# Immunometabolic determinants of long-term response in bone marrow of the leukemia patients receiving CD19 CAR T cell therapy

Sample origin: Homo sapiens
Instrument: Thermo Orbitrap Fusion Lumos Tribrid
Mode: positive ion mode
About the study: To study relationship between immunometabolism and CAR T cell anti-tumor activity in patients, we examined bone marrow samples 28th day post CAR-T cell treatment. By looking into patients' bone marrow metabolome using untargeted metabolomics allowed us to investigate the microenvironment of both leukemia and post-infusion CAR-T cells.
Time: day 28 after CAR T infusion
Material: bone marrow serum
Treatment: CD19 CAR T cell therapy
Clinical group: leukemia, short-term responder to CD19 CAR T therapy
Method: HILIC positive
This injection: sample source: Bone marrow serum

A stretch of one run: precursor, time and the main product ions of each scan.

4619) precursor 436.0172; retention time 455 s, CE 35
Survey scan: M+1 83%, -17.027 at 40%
high, 20-100%: 104.9919; 189.0045; 190.0076; 272.0103
mid, 5-20%: 105.9955; 186.9950; 187.9979; 271.0068
low, 0-5%: 80.1009; 107.9664; 128.9533; 148.0344; 154.8192; 225.1373; 304.3430; 391.9350

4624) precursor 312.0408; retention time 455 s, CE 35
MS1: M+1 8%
high, 20-100%: 148.0340
mid, 5-20%: 189.0043

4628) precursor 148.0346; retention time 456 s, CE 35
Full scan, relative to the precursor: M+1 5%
high, 20-100%: 148.0340
mid, 5-20%: 40.9578; 50.0154; 90.1202; 110.9315

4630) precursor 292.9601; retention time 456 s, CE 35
high, 20-100%: 128.9530
low, 0-5%: 170.0999

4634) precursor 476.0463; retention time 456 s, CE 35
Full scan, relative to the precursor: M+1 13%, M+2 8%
high, 20-100%: 148.0340
mid, 5-20%: 312.0404
low, 0-5%: 230.0372

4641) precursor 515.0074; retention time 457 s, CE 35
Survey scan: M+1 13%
high, 20-100%: 104.9921; 186.9952; 268.9982

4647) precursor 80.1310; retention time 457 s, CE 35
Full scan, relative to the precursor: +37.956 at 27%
high, 20-100%: 44.0462; 62.0884
mid, 5-20%: 42.0416; 60.0743; 61.0916
low, 0-5%: 48.0746; 53.0383

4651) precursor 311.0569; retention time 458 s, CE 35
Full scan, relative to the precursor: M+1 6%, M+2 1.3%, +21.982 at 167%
high, 20-100%: 189.0046
mid, 5-20%: 62.9815; 104.9920; 148.0343
low, 0-5%: 105.9953; 167.0226

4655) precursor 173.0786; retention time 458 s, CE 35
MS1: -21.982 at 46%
high, 20-100%: 63.8946; 86.0961; 173.0778
mid, 5-20%: 76.8804; 79.0715

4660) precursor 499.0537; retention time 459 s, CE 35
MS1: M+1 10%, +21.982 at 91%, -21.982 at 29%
high, 20-100%: 167.0225; 170.1000; 189.0045; 355.0194
mid, 5-20%: 62.9815; 128.9532; 171.1032; 335.1090
low, 0-5%: 60.9103; 104.9923; 123.0416; 334.1047; 420.0498

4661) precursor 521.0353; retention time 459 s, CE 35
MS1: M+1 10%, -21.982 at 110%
high, 20-100%: 189.0047
mid, 5-20%: 355.0205; 521.0369
low, 0-5%: 128.9531

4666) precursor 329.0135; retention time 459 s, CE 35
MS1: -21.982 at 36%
high, 20-100%: 82.9446; 98.9838; 104.9920; 184.9793; 189.0043
mid, 5-20%: 49.0544; 50.9514; 62.9815; 104.9511; 288.1191

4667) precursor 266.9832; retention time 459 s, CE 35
high, 20-100%: 47.0043; 162.9927; 184.9793; 192.0560; 197.2338

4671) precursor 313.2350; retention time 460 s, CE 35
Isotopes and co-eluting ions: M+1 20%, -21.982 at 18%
high, 20-100%: 148.0341; 149.0375; 313.2346
mid, 5-20%: 74.0347; 83.9105; 95.9959; 104.9920; 189.0046; 190.0079; 294.8463
low, 0-5%: 99.0345

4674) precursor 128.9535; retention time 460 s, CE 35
high, 20-100%: 44.0494; 62.9814; 128.9530
mid, 5-20%: 50.9676; 58.8950; 61.9736; 83.0553; 101.9335

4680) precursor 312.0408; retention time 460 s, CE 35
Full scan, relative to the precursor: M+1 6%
high, 20-100%: 148.0341
mid, 5-20%: 104.9919; 189.0043

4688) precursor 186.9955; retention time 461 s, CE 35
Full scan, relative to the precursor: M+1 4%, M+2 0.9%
high, 20-100%: 104.9919

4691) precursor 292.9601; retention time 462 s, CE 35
high, 20-100%: 128.9531
low, 0-5%: 62.9815

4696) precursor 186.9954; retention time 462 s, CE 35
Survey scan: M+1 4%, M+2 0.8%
high, 20-100%: 104.9918; 105.9953
mid, 5-20%: 79.0300; 149.8322; 155.8580; 155.9921

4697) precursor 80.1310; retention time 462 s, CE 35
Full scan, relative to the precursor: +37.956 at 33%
high, 20-100%: 44.0462; 60.0743; 62.0884
mid, 5-20%: 42.0416; 48.0744; 58.0697; 61.0917
low, 0-5%: 64.9405; 70.0876

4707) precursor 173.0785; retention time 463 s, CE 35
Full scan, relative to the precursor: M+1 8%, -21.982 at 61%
high, 20-100%: 86.0961; 173.0781
mid, 5-20%: 70.0677; 144.8369; 146.9622; 165.9611

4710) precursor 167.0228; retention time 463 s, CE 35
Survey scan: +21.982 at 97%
high, 20-100%: 62.9814; 121.0839; 126.1360
mid, 5-20%: 42.9176; 43.0177; 75.0333; 104.8878; 148.0019

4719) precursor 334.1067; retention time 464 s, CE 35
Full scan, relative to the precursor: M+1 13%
high, 20-100%: 170.1001
mid, 5-20%: 104.9920; 128.9532

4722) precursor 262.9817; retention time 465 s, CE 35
high, 20-100%: 104.9919; 178.9796
mid, 5-20%: 50.9292; 75.0144; 126.0910; 132.9883; 149.0648; 165.0010; 174.8622

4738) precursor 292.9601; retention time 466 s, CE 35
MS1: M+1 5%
high, 20-100%: 128.9530

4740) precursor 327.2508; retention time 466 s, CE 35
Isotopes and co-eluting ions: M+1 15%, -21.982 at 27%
high, 20-100%: 80.9475; 98.9838; 104.9919; 327.2498
mid, 5-20%: 50.9253; 65.8897; 80.0558; 103.8781; 117.1284; 133.0073; 161.0293; 184.8883; 262.9790

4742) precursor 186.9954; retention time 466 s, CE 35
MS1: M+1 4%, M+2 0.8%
high, 20-100%: 104.9919

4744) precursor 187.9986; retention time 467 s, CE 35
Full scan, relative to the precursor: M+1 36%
high, 20-100%: 104.9920; 105.9953; 143.0228; 153.0155

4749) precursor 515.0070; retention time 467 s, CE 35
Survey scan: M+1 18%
high, 20-100%: 104.9919; 186.9949; 268.9978

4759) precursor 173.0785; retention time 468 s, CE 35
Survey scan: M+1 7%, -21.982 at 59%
high, 20-100%: 86.0961; 173.0779
mid, 5-20%: 41.0128; 84.0717; 171.1529

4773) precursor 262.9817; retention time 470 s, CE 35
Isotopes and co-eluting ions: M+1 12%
high, 20-100%: 104.9919
mid, 5-20%: 138.9754; 191.8983; 260.9740

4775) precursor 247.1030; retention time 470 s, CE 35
high, 20-100%: 82.9446; 124.0865
mid, 5-20%: 104.9920
low, 0-5%: 62.9815; 107.0600

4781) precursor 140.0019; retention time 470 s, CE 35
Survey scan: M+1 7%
high, 20-100%: 44.0319; 57.9346; 74.0960; 76.0447; 83.0601; 86.1149; 89.0561; 98.9840

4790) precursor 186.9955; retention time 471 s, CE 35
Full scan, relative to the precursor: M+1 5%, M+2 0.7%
high, 20-100%: 104.9919

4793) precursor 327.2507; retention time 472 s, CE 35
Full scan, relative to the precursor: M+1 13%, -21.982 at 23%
high, 20-100%: 80.9475; 98.9838; 104.9919; 327.2500
mid, 5-20%: 62.9186; 62.9816; 87.9399; 89.0597; 94.9124; 95.1276; 118.9878; 128.9532; 161.0178; 174.9918; 199.9963; 311.8493

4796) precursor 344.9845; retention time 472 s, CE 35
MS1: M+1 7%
high, 20-100%: 104.9920; 262.9808
low, 0-5%: 50.9350; 62.9846; 114.1359; 174.1864; 180.9787

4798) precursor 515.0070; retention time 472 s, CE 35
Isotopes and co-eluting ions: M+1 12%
high, 20-100%: 104.9919; 186.9950; 268.9979
low, 0-5%: 128.9533

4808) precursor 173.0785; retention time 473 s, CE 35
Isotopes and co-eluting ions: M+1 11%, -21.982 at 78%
high, 20-100%: 86.0962; 173.0781
mid, 5-20%: 92.9283; 113.8764; 119.1549; 142.0047; 158.9849

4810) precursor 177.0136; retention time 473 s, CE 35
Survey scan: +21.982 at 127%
high, 20-100%: 45.0333; 89.1031; 129.9876; 134.0960; 150.9414; 164.9396

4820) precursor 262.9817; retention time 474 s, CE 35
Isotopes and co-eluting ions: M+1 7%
high, 20-100%: 62.9813; 104.9919
mid, 5-20%: 54.9944; 60.0673; 60.0720; 61.0453; 66.0863; 215.1310; 256.2659; 258.2212

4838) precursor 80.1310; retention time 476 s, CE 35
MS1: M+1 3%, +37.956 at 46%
high, 20-100%: 44.0462; 60.0743; 62.0884
mid, 5-20%: 42.0416; 61.0918
low, 0-5%: 58.0697

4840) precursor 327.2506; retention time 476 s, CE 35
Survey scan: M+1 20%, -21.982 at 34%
high, 20-100%: 80.9476; 98.9838; 104.9919; 327.2499
mid, 5-20%: 50.0715; 95.0486; 127.8736; 128.1284; 152.0624; 175.9860; 302.0941; 312.9636

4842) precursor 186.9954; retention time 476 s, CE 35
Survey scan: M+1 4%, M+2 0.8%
high, 20-100%: 104.9919

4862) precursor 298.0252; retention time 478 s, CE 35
high, 20-100%: 134.0184

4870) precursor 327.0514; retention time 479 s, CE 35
high, 20-100%: 134.0184
mid, 5-20%: 98.9838

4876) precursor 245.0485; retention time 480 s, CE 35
high, 20-100%: 80.9475; 134.0184
low, 0-5%: 104.9920

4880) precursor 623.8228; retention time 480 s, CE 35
high, 20-100%: 66.0577; 83.9857; 134.0185; 141.9648; 176.0290; 176.0405; 256.2452; 308.7172; 464.9938; 521.4318

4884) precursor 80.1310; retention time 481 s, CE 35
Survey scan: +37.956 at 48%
high, 20-100%: 44.0462; 60.0743; 62.0884
mid, 5-20%: 42.0416; 61.0917; 66.9091
low, 0-5%: 48.0743

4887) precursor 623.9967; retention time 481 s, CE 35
high, 20-100%: 66.9813; 83.8796; 153.1834; 176.0402; 186.2342; 256.8413; 540.7205

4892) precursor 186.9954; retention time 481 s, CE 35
high, 20-100%: 104.9919
mid, 5-20%: 43.0177; 50.7257; 53.4309; 54.2946; 56.7088; 57.4896; 63.2124; 66.4938; 91.3367; 96.1934; 103.6294; 106.8191; 115.4262; 118.3734; 120.4409; 178.2852
low, 0-5%: 47.9092; 98.7601

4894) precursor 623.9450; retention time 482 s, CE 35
high, 20-100%: 72.8759; 76.0793; 136.0477; 139.1452; 154.0589; 176.0403; 205.9240; 276.7224; 296.7536; 329.0911; 401.7953

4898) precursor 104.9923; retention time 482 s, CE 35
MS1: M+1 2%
high, 20-100%: 44.0493; 45.0333; 49.0506; 58.0648; 60.0805; 64.0155; 87.9554; 91.9416; 95.0489

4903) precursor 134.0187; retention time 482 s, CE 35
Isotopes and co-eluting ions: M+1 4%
high, 20-100%: 44.0493; 45.0527; 92.0588
mid, 5-20%: 43.0289; 50.8966; 65.0066; 65.9492; 75.9835; 117.9432; 127.1124

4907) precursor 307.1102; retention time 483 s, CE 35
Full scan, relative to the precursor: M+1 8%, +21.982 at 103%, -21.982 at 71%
high, 20-100%: 134.0186; 176.0405
mid, 5-20%: 86.9927; 136.0478; 158.0298

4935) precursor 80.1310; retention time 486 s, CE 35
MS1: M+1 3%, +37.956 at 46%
high, 20-100%: 44.0462; 60.0743; 62.0884
mid, 5-20%: 42.0416; 64.0421

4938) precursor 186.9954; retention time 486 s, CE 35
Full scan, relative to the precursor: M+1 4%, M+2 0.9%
high, 20-100%: 104.9919

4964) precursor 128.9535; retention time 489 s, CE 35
high, 20-100%: 41.9901; 42.0337; 44.0493; 57.8946; 59.0602; 61.9736; 62.9814; 66.9553; 68.0494; 70.0648; 83.0602; 84.0802; 93.9109; 111.0912; 112.8522; 128.9530

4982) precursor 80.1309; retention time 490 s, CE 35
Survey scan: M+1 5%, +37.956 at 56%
high, 20-100%: 44.0462; 60.0743; 62.0884
mid, 5-20%: 42.0416; 48.0745; 58.0698; 67.9966
low, 0-5%: 64.0365

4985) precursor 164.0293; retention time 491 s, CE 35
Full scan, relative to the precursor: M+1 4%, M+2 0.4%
high, 20-100%: 62.9815
mid, 5-20%: 120.0028; 164.0289

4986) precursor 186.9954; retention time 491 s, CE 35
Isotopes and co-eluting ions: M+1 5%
high, 20-100%: 104.9919
mid, 5-20%: 54.9597; 159.8168; 173.9661

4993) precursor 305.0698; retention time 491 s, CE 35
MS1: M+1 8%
high, 20-100%: 62.9815; 120.0030; 164.0292

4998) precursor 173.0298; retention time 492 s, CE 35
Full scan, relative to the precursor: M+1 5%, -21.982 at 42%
high, 20-100%: 173.0293
mid, 5-20%: 44.0493; 86.0596; 86.0961
low, 0-5%: 81.0697

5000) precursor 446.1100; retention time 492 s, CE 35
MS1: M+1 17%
high, 20-100%: 164.0293
mid, 5-20%: 62.9815; 120.0030; 305.0701
